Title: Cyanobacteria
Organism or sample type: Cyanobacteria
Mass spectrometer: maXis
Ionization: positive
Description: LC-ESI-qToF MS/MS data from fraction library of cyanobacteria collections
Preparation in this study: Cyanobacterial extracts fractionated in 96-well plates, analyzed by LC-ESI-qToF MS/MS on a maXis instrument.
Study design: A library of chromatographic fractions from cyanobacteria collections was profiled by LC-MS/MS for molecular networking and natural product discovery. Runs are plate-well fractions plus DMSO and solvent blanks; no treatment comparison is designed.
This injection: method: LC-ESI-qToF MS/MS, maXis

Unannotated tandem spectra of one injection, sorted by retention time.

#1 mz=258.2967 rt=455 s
256.2642	100
178.9956	12
250.1665	8
182.0710	7
183.1035	7
191.1239	7
204.1202	7
235.9514	7
111.0862	6
173.0388	6
215.0392	6
235.0995	6
238.2615	6
217.1509	6

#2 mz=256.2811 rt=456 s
174.1086	100
183.9663	92
215.1095	92
203.0304	87
137.1008	85
127.1492	84
157.0523	84
197.1538	84
102.0943	82
239.0949	82
213.9232	79
173.0443	74
176.0648	69
254.1669	66

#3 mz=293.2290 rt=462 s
201.7842	100
149.0233	87
291.1735	80
175.1440	77
107.0857	73
214.9250	73
273.2194	73
137.0608	72
290.7824	72
181.0814	69
205.0818	69
160.1340	66
241.7535	65
127.1196	62

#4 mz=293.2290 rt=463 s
160.1344	100
226.9533	67
291.1919	64
158.9627	59
146.1181	55
214.1732	53
249.9680	51
242.9184	48
117.0725	47
182.0735	47
213.0740	47
241.7352	46
291.1598	46
194.0866	45

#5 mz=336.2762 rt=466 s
224.1284	100
225.1360	22
75.0879	12
210.0872	12
147.0842	12
149.1352	11
164.1139	11
277.2203	11
109.0841	11
150.0941	10
154.0888	10
246.1886	10
163.1163	10
235.1289	10

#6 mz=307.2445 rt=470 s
259.2429	100
305.3161	84
157.0966	72
260.2608	72
105.0692	68
247.1320	62
210.9617	58
221.1238	58
109.1026	57
287.2509	57
245.3056	53
233.0958	52
281.9074	48
187.0224	46

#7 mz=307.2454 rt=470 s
305.1560	100
259.2430	99
305.2061	30
305.2441	28
260.2454	25
60.9129	24
287.2454	24
149.1474	23
269.1406	23
163.1483	22
182.1193	22
203.1803	22
133.1046	21
179.0764	21

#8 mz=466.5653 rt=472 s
353.2617	100
181.0954	89
205.1167	83
210.0300	82
243.1578	82
293.0236	79
253.1092	78
352.2564	78
330.9227	74
265.1086	72
152.0789	69
174.0640	69
267.1236	69
295.1596	69

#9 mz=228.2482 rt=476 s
145.9337	100
203.1448	88
178.1136	84
103.0881	82
146.9321	78
213.0883	75
135.0509	69
207.9411	67
160.0834	66
195.1440	64
210.1187	64
108.9593	63
163.9405	61
198.1266	61

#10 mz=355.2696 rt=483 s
194.1299	100
110.0347	26
353.2710	22
288.9279	18
209.1136	17
331.3019	13
195.1395	11
136.0889	11
138.0667	11
253.1427	11
181.1160	10
289.1089	10
241.1392	9
313.2934	9

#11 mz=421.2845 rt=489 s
362.1452	100
220.9397	83
336.8478	78
288.9258	75
226.9504	74
341.2737	74
322.1169	70
153.0554	67
252.8894	66
307.2163	66
175.0335	64
183.0628	62
309.1299	62
344.8861	62

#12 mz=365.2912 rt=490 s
277.1793	100
347.2551	19
265.1837	17
193.0840	16
163.1086	15
208.1456	15
278.1846	14
226.9498	12
171.0210	11
181.1293	11
99.0852	11
122.0714	11
333.2453	10
279.1211	10

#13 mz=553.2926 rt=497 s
488.4724	100
418.9538	85
214.1613	83
337.1653	81
350.1892	79
165.0888	78
403.0255	75
183.0976	72
164.9329	71
547.4164	69
338.1415	68
344.3605	68
177.0926	67
228.9586	67

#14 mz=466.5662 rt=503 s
207.1056	100
181.0894	87
365.2518	87
425.1837	82
255.1567	80
424.1832	80
258.9016	79
293.2066	75
308.2249	74
141.1108	72
223.1392	72
241.0981	72
293.1759	72
388.1740	72

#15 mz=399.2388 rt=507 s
205.0444	100
123.1267	93
179.1318	91
301.1533	84
107.0526	82
136.0770	80
169.0931	75
171.0626	75
178.1239	75
352.7327	75
396.8495	75
122.0692	73
137.0815	73
156.0358	73

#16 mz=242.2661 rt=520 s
225.1207	100
239.2443	92
151.0506	81
136.8835	80
169.0542	75
213.1284	71
203.1483	68
240.1530	68
236.9662	63

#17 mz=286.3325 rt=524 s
284.2972	100
187.0894	37
169.2037	33
233.1037	33
241.2451	33
108.0902	28
141.1573	27
149.0710	25
268.3011	25
267.9160	22
187.0541	22
220.9333	22
243.9817	22

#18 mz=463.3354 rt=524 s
223.1332	100
393.2137	85
124.0132	59
401.2997	59
302.1751	56
183.1021	54
263.1338	51
303.1963	51
177.1156	49
460.3086	49
155.0005	48
237.0604	48
410.6647	48
461.3403	48

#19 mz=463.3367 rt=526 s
133.0940	100
382.0412	86
382.1890	85
239.8499	83
307.1479	79
147.0420	78
281.2178	78
362.9344	76
314.2251	71
401.1996	71
221.1164	69
223.1299	69
242.2876	67
309.9333	67

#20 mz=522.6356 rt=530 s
105.0767	100
397.3231	79
163.0793	70
520.5352	69
247.0521	66
313.8935	64
351.8009	61
335.1712	60
393.1854	60
249.1770	58
496.1773	58
520.4897	57
342.1648	55
275.1349	54

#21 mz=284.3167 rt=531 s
107.0871	100
201.1870	81
239.0804	79
228.2384	62
210.1261	59
266.2542	55
151.1528	54
269.3086	52
239.1388	51
188.0895	48
133.0873	47
241.8904	47
139.1104	46
109.0625	45

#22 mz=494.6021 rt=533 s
288.9243	100
226.9537	58
320.7094	54
460.2871	52
471.0554	50
492.5522	49
293.1721	48
249.1240	46
491.3573	45
333.2075	44
180.1124	43
321.1740	43
197.0654	41
151.0403	40

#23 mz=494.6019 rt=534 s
220.9359	100
288.9276	95
226.9554	92
424.8907	89
251.1644	56
270.3179	53
397.3033	50
314.8390	47
361.8434	46
264.1607	43
236.0991	42
382.8518	42
299.1454	41
163.0717	40

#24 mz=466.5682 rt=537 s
223.1334	100
197.0811	55
225.0719	53
294.1854	46
225.1466	35
337.2033	35
329.7982	33
221.1430	32
430.8035	31
302.2161	31
243.9409	30
251.1282	30
428.3210	30
267.1150	29

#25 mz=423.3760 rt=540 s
288.9203	100
220.9402	48
366.8949	48
247.2117	44
289.9272	44
140.9610	41
408.4334	40
244.2642	39
170.8562	38
213.7583	36
257.2282	36
354.8904	36
421.2921	36
115.1118	34

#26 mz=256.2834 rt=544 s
109.1020	100
238.2495	88
214.2154	84
175.0271	79
136.1205	77
97.0728	73

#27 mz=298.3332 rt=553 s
256.2643	100
257.2657	19
195.1242	7
239.2523	7
86.8624	7
252.8810	6
207.1369	6
258.2774	6
244.0029	5
282.1526	5
181.0853	5
230.9786	5
237.9461	5
296.3103	5

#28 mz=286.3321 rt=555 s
284.2976	100
268.2994	33
220.9348	24
189.1738	23
60.8983	22
243.8782	21
278.1326	21
231.1355	20
90.9804	19
138.1449	19
127.1499	18
234.1521	17
276.7605	16
218.9246	14

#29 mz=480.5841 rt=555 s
478.5435	100
286.0054	58
477.2668	53
181.0851	52
242.2837	52
478.3049	49
197.0676	46
356.9053	46
311.1454	45
314.8490	44
295.1662	43
317.2082	43
354.3463	42
357.2475	42

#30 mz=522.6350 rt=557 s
411.2376	100
281.1328	55
520.5750	36
291.1938	35
236.1169	34
519.3455	30
218.2641	30
246.8890	30
253.1044	30
235.1335	29
153.0565	28
412.2049	28
146.1190	28
305.1453	28
